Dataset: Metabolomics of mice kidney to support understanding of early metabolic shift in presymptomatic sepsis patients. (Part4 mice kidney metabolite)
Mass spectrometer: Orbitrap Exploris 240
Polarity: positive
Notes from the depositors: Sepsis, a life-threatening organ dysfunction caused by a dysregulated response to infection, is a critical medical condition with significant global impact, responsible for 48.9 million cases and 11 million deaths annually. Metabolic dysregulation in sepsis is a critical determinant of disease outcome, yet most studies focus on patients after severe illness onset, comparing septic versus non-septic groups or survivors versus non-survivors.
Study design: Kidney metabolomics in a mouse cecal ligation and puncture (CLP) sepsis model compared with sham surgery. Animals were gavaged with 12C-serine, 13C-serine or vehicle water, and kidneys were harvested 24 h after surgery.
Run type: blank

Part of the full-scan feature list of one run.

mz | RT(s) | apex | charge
283.175 | 478 | 1.5e5 | -
85.065 | 478 | 1.5e5 | -
271.227 | 478 | 1.3e5 | -
98.096 | 478 | 1.2e5 | -
88.112 | 478 | 1.2e5 | -
255.195 | 478 | 1.2e5 | -
116.071 | 478 | 1.1e5 | -
115.039 | 478 | 1.0e5 | -
205.159 | 479 | 3.1e5 | -
215.093 | 479 | 9.1e4 | -
203.175 | 479 | 4.8e5 | -
427.317 | 479 | 3.5e5 | -
187.148 | 479 | 3.2e5 | -
223.169 | 479 | 2.9e5 | -
153.091 | 479 | 1.8e5 | -
382.299 | 479 | 1.6e5 | -
213.148 | 480 | 3.3e5 | -
203.081 | 480 | 1.3e5 | -
127.956 | 480 | 9.6e4 | -
285.206 | 480 | 2.9e5 | -
241.143 | 480 | 2.7e5 | -
307.188 | 480 | 2.5e5 | -
153.127 | 480 | 1.6e5 | -
139.112 | 480 | 1.6e5 | -
490.265 | 481 | 4.2e5 | -
216.196 | 481 | 3.2e5 | -
339.214 | 481 | 3.0e5 | -
297.242 | 481 | 2.5e5 | -
279.232 | 481 | 2.2e5 | -
213.185 | 481 | 2.1e5 | -
174.128 | 481 | 1.1e5 | -
318.281 | 482 | 4.8e5 | -
446.238 | 482 | 3.5e5 | -
539.229 | 482 | 2.2e5 | -
267.925 | 482 | 1.6e5 | -
299.062 | 482 | 1.6e5 | -
125.096 | 482 | 1.2e5 | -
100.112 | 482 | 1.1e5 | -
282.883 | 482 | 9.4e4 | -
280.105 | 482 | 9.4e4 | -
198.185 | 482 | 2.7e5 | -
83.060 | 482 | 1.5e5 | -
288.922 | 482 | 1.3e5 | -
333.300 | 482 | 1.2e5 | -
384.275 | 483 | 2.9e5 | -
258.206 | 483 | 1.4e5 | -
172.152 | 483 | 1.2e5 | -
281.174 | 483 | 1.1e5 | -
210.185 | 484 | 2.4e5 | -
332.860 | 484 | 1.1e5 | -
341.305 | 484 | 1.1e5 | -
399.235 | 484 | 1.0e5 | -
319.175 | 484 | 3.8e5 | -
173.154 | 484 | 3.8e5 | -
184.170 | 484 | 3.8e5 | -
271.188 | 484 | 2.7e5 | -
251.173 | 484 | 2.4e5 | -
217.106 | 484 | 1.9e5 | -
117.091 | 484 | 1.7e5 | -
215.164 | 484 | 1.5e5 | -
341.157 | 484 | 1.4e5 | -
413.266 | 484 | 1.1e5 | -
241.180 | 484 | 1.0e5 | -
115.112 | 485 | 2.2e5 | -
313.957 | 485 | 1.0e5 | -
199.126 | 485 | 9.7e4 | -
254.211 | 486 | 3.9e5 | -
620.363 | 486 | 3.4e5 | -
272.222 | 486 | 2.8e5 | -
173.078 | 486 | 1.7e5 | -
226.141 | 486 | 1.5e5 | -
275.258 | 486 | 1.2e5 | -
127.112 | 486 | 9.4e4 | -
381.298 | 486 | 4.9e5 | -
214.253 | 486 | 4.6e5 | -
258.279 | 486 | 2.5e5 | -
225.185 | 486 | 1.6e5 | -
277.201 | 486 | 1.2e5 | -
99.080 | 486 | 1.1e5 | -
476.307 | 486 | 9.6e4 | -
331.217 | 487 | 3.4e5 | -
283.188 | 487 | 2.4e5 | -
175.148 | 487 | 1.4e5 | -
706.329 | 488 | 4.8e5 | -
253.180 | 488 | 4.6e5 | -
143.070 | 488 | 3.8e5 | -
111.044 | 488 | 2.9e5 | -
203.128 | 488 | 2.1e5 | -
226.217 | 488 | 1.7e5 | -
115.075 | 488 | 1.3e5 | -
135.117 | 488 | 3.8e5 | -
253.141 | 488 | 2.9e5 | -
377.301 | 488 | 2.8e5 | -
219.174 | 488 | 2.4e5 | -
200.237 | 488 | 2.2e5 | -
149.132 | 488 | 2.2e5 | -
139.075 | 488 | 1.1e5 | -
782.570 | 488 | 1.0e5 | -
167.143 | 488 | 1.0e5 | -
254.248 | 489 | 4.7e5 | -
177.127 | 489 | 3.7e5 | -
294.206 | 489 | 3.4e5 | -
153.127 | 489 | 3.3e5 | -
243.243 | 489 | 2.5e5 | -
149.060 | 489 | 2.3e5 | -
239.200 | 489 | 2.2e5 | -
294.183 | 489 | 1.8e5 | -
299.162 | 489 | 1.4e5 | -
197.190 | 489 | 1.3e5 | -
113.096 | 489 | 1.3e5 | -
151.112 | 489 | 1.2e5 | -
378.813 | 490 | 1.1e5 | -
177.164 | 490 | 8.0e4 | -
387.193 | 490 | 3.2e5 | -
182.009 | 490 | 2.5e5 | -
195.174 | 490 | 1.1e5 | -
247.227 | 490 | 1.0e5 | -
99.044 | 491 | 9.3e4 | -
219.138 | 492 | 1.5e5 | -
300.202 | 492 | 1.0e5 | -
267.268 | 492 | 8.1e4 | -
252.172 | 492 | 3.7e5 | -
294.920 | 492 | 3.5e5 | -
223.075 | 492 | 3.4e5 | -
114.066 | 492 | 9.9e4 | -
356.186 | 493 | 2.7e5 | -
451.353 | 493 | 2.6e5 | -
327.216 | 493 | 2.0e5 | -
363.100 | 493 | 1.9e5 | -
358.222 | 493 | 1.7e5 | -
158.097 | 493 | 9.7e4 | -
230.248 | 494 | 4.4e5 | -
168.919 | 494 | 1.1e5 | -
128.107 | 494 | 1.0e5 | -
291.253 | 494 | 9.6e4 | -
163.039 | 494 | 4.5e5 | -
129.127 | 494 | 2.9e5 | -
217.162 | 494 | 1.9e5 | -
646.404 | 495 | 2.7e5 | -
245.100 | 495 | 2.1e5 | -
194.115 | 495 | 2.0e5 | -
119.959 | 495 | 1.5e5 | -
244.263 | 496 | 3.3e5 | -
342.170 | 496 | 2.6e5 | -
343.209 | 496 | 2.3e5 | -
200.173 | 496 | 1.3e5 | -
430.888 | 496 | 4.7e5 | -
432.885 | 496 | 3.5e5 | -
299.062 | 496 | 3.0e5 | -
452.870 | 496 | 2.8e5 | -
225.061 | 496 | 2.4e5 | -
243.195 | 496 | 2.3e5 | -
298.082 | 496 | 2.1e5 | -
177.993 | 496 | 9.6e4 | -
203.081 | 496 | 9.6e4 | -
565.567 | 496 | 9.4e4 | -
215.093 | 496 | 8.0e4 | -
425.270 | 497 | 4.7e5 | -
788.480 | 497 | 4.2e5 | -
428.892 | 497 | 2.6e5 | -
290.209 | 497 | 2.5e5 | -
236.072 | 497 | 1.2e5 | -
183.078 | 497 | 1.0e5 | -
656.401 | 498 | 4.7e5 | -
524.322 | 498 | 1.4e5 | -
548.504 | 498 | 8.9e4 | -
137.096 | 498 | 8.7e4 | -
125.032 | 498 | 8.4e4 | -
304.191 | 498 | 1.7e5 | -
196.170 | 498 | 1.5e5 | -
221.190 | 498 | 1.0e5 | -
280.162 | 498 | 9.5e4 | -
185.154 | 499 | 4.2e5 | -
167.143 | 499 | 3.8e5 | -
711.441 | 499 | 2.2e5 | 2
301.141 | 499 | 1.4e5 | -
158.097 | 499 | 9.4e4 | -
279.195 | 500 | 2.3e5 | -
149.132 | 500 | 2.2e5 | -
267.157 | 500 | 2.1e5 | -
244.227 | 500 | 1.3e5 | -
97.065 | 500 | 1.2e5 | -
726.023 | 500 | 8.2e4 | -
135.117 | 500 | 4.6e5 | -
153.127 | 500 | 3.2e5 | -
265.157 | 500 | 2.1e5 | -
121.101 | 500 | 1.7e5 | -
285.242 | 500 | 1.2e5 | -
315.290 | 500 | 1.1e5 | -
298.207 | 500 | 1.1e5 | -
425.363 | 500 | 1.1e5 | -
337.272 | 501 | 3.6e5 | 1
315.157 | 501 | 3.1e5 | -
237.185 | 501 | 2.7e5 | -
683.294 | 501 | 1.9e5 | -
169.086 | 501 | 1.5e5 | -
183.174 | 501 | 1.3e5 | -
100.112 | 501 | 1.2e5 | -
366.865 | 501 | 1.2e5 | -
200.128 | 501 | 8.0e4 | -
272.258 | 502 | 3.6e5 | -
277.180 | 502 | 3.3e5 | -
964.587 | 502 | 3.0e5 | -
460.781 | 502 | 2.8e5 | -
307.248 | 502 | 2.6e5 | -
438.770 | 502 | 2.5e5 | -
130.086 | 502 | 1.3e5 | -
228.232 | 502 | 9.6e4 | -
399.236 | 502 | 9.5e4 | -
119.034 | 502 | 4.3e5 | -
211.169 | 502 | 4.3e5 | -
269.173 | 502 | 3.1e5 | -
239.128 | 502 | 2.6e5 | -
392.243 | 502 | 2.5e5 | -
253.141 | 502 | 2.4e5 | -
416.757 | 502 | 2.4e5 | -
394.743 | 502 | 2.0e5 | -
157.086 | 502 | 2.0e5 | -
222.112 | 502 | 1.7e5 | -
512.795 | 502 | 1.6e5 | -
217.068 | 502 | 1.2e5 | -
282.204 | 502 | 8.7e4 | -
101.023 | 503 | 4.1e5 | -
436.269 | 503 | 3.8e5 | -
295.226 | 503 | 1.3e5 | -
654.259 | 503 | 1.1e5 | -
252.997 | 503 | 1.1e5 | -
149.961 | 503 | 2.7e5 | -
507.793 | 503 | 2.3e5 | -
281.912 | 503 | 1.1e5 | -
281.174 | 503 | 1.0e5 | -
190.077 | 504 | 1.2e5 | -
367.257 | 505 | 4.1e5 | -
289.179 | 505 | 8.0e4 | -
282.279 | 505 | 5.9e4 | -
330.227 | 505 | 3.2e5 | -
86.060 | 505 | 2.5e5 | -
216.196 | 505 | 1.7e5 | -
104.071 | 505 | 1.2e5 | -
193.143 | 505 | 7.2e4 | -
183.102 | 506 | 4.5e5 | -
256.191 | 506 | 4.1e5 | -
165.091 | 506 | 2.3e5 | -
293.210 | 506 | 7.1e4 | -
368.301 | 507 | 3.8e5 | -
265.180 | 507 | 2.2e5 | -
315.157 | 507 | 1.5e5 | -
89.071 | 507 | 8.0e4 | -
295.190 | 507 | 7.2e4 | -
289.194 | 507 | 2.8e5 | -
211.206 | 507 | 8.8e4 | -
219.138 | 508 | 6.4e4 | -
165.055 | 509 | 3.3e5 | -
253.143 | 509 | 2.8e5 | -
197.081 | 509 | 2.1e5 | -
307.248 | 509 | 1.9e5 | -
200.173 | 509 | 1.5e5 | -
275.258 | 509 | 9.9e4 | -
163.148 | 509 | 9.4e4 | -
188.128 | 509 | 7.4e4 | -
564.359 | 509 | 6.4e4 | -
240.232 | 509 | 2.9e5 | -
251.186 | 509 | 1.2e5 | -
364.834 | 509 | 8.5e4 | -
251.164 | 509 | 8.1e4 | -
72.044 | 509 | 8.1e4 | -
269.174 | 509 | 7.5e4 | -
267.158 | 509 | 6.3e4 | -
186.185 | 510 | 3.2e5 | -
293.175 | 510 | 1.8e5 | -
279.195 | 510 | 1.4e5 | -
703.508 | 510 | 1.4e5 | -
207.159 | 510 | 8.6e4 | -
175.148 | 510 | 7.6e4 | -
265.216 | 510 | 6.3e4 | -
175.112 | 511 | 1.4e5 | -
246.862 | 511 | 9.2e4 | -
151.112 | 511 | 9.1e4 | -
316.321 | 511 | 8.5e4 | -
438.379 | 511 | 6.5e4 | -
294.206 | 511 | 4.1e5 | -
315.136 | 511 | 3.7e5 | -
320.243 | 511 | 3.1e5 | -
215.164 | 511 | 1.2e5 | -
309.242 | 511 | 7.0e4 | -
367.246 | 512 | 1.8e5 | -
335.220 | 512 | 9.1e4 | -
103.075 | 512 | 8.6e4 | -
296.899 | 512 | 8.2e4 | -
111.080 | 512 | 7.9e4 | -
252.194 | 513 | 3.5e5 | -
313.237 | 513 | 1.4e5 | -
399.272 | 513 | 1.1e5 | -
142.159 | 513 | 1.1e5 | -
98.079 | 513 | 7.0e4 | -
594.396 | 513 | 2.0e5 | -
253.214 | 513 | 2.0e5 | -
304.176 | 513 | 1.3e5 | -
603.369 | 513 | 9.6e4 | -
499.314 | 513 | 7.7e4 | -
625.383 | 513 | 7.3e4 | -
372.893 | 513 | 7.2e4 | -
290.926 | 513 | 6.9e4 | -
281.173 | 514 | 1.1e5 | -
134.959 | 514 | 8.7e4 | -
255.158 | 514 | 7.5e4 | -
288.253 | 515 | 2.5e5 | -
581.356 | 515 | 1.1e5 | -
137.096 | 515 | 7.6e4 | -
704.010 | 515 | 1.1e5 | -
537.330 | 515 | 9.3e4 | -
322.952 | 515 | 8.7e4 | -
469.296 | 515 | 8.4e4 | -
559.343 | 515 | 7.9e4 | -
128.107 | 516 | 8.8e4 | -
387.214 | 516 | 8.4e4 | -
185.154 | 516 | 7.0e4 | -
136.990 | 516 | 6.5e4 | -
103.050 | 517 | 5.9e4 | -
231.207 | 517 | 3.3e5 | -
512.795 | 517 | 7.8e4 | -
241.180 | 517 | 7.1e4 | -
207.174 | 518 | 1.5e5 | -
279.195 | 518 | 1.1e5 | -
699.268 | 518 | 9.0e4 | -
249.206 | 518 | 7.8e4 | -
434.852 | 518 | 7.2e4 | -
175.090 | 518 | 7.2e4 | -
247.167 | 519 | 1.9e5 | -
298.207 | 519 | 1.1e5 | -
533.395 | 519 | 9.5e4 | -
565.567 | 519 | 8.1e4 | -
600.698 | 519 | 7.2e4 | -
403.233 | 519 | 5.8e4 | -
287.269 | 519 | 5.7e4 | -
337.246 | 519 | 1.8e5 | -
255.123 | 519 | 1.5e5 | -
193.143 | 519 | 8.1e4 | -
281.210 | 519 | 6.7e4 | -
129.055 | 520 | 5.0e5 | -
101.060 | 520 | 3.3e5 | -
316.321 | 520 | 2.1e5 | -
233.190 | 520 | 9.3e4 | -
296.899 | 520 | 7.7e4 | -
579.362 | 520 | 6.4e4 | -
139.075 | 520 | 6.0e4 | -
444.808 | 521 | 1.3e5 | -
225.132 | 521 | 1.2e5 | -
89.085 | 521 | 7.5e4 | -
477.302 | 521 | 7.3e4 | -
287.149 | 521 | 7.2e4 | -
332.280 | 521 | 4.9e5 | -
297.243 | 521 | 4.5e5 | -
279.232 | 521 | 4.4e5 | -
315.253 | 521 | 3.4e5 | -
298.877 | 521 | 1.3e5 | -
163.148 | 521 | 1.3e5 | -
404.277 | 521 | 1.1e5 | -
565.354 | 521 | 9.9e4 | -
337.272 | 521 | 8.0e4 | -
440.869 | 521 | 6.4e4 | -
382.296 | 522 | 4.6e5 | -
181.159 | 522 | 1.7e5 | -
244.227 | 522 | 1.3e5 | -
682.494 | 522 | 7.3e4 | -
183.138 | 522 | 7.2e4 | -
331.889 | 522 | 6.4e4 | -
499.314 | 523 | 1.1e5 | -
427.267 | 523 | 8.3e4 | -
137.096 | 523 | 7.9e4 | -
273.184 | 523 | 6.9e4 | -
294.920 | 523 | 6.8e4 | -
84.044 | 523 | 8.8e4 | -
341.244 | 523 | 6.4e4 | -
392.288 | 523 | 5.3e4 | -
186.185 | 524 | 4.1e5 | -
219.174 | 524 | 3.1e5 | -
698.264 | 524 | 2.4e5 | -
288.253 | 524 | 2.0e5 | -
167.091 | 524 | 2.0e5 | -
330.300 | 524 | 1.3e5 | -
221.190 | 524 | 1.1e5 | -
199.133 | 524 | 6.7e4 | -
353.266 | 525 | 3.2e5 | -
685.436 | 525 | 1.3e5 | -
120.102 | 525 | 8.7e4 | -
230.183 | 525 | 6.4e4 | -
98.984 | 525 | 3.7e5 | -
279.204 | 525 | 3.5e5 | -
163.075 | 525 | 3.1e5 | -
343.154 | 525 | 1.2e5 | -
159.117 | 525 | 1.2e5 | -
119.086 | 525 | 8.4e4 | -
282.204 | 525 | 8.4e4 | -
89.071 | 525 | 6.5e4 | -
177.127 | 526 | 2.8e5 | -
211.109 | 526 | 2.5e5 | -
332.293 | 526 | 2.3e5 | -
87.077 | 526 | 2.0e5 | -
792.591 | 526 | 1.9e5 | -
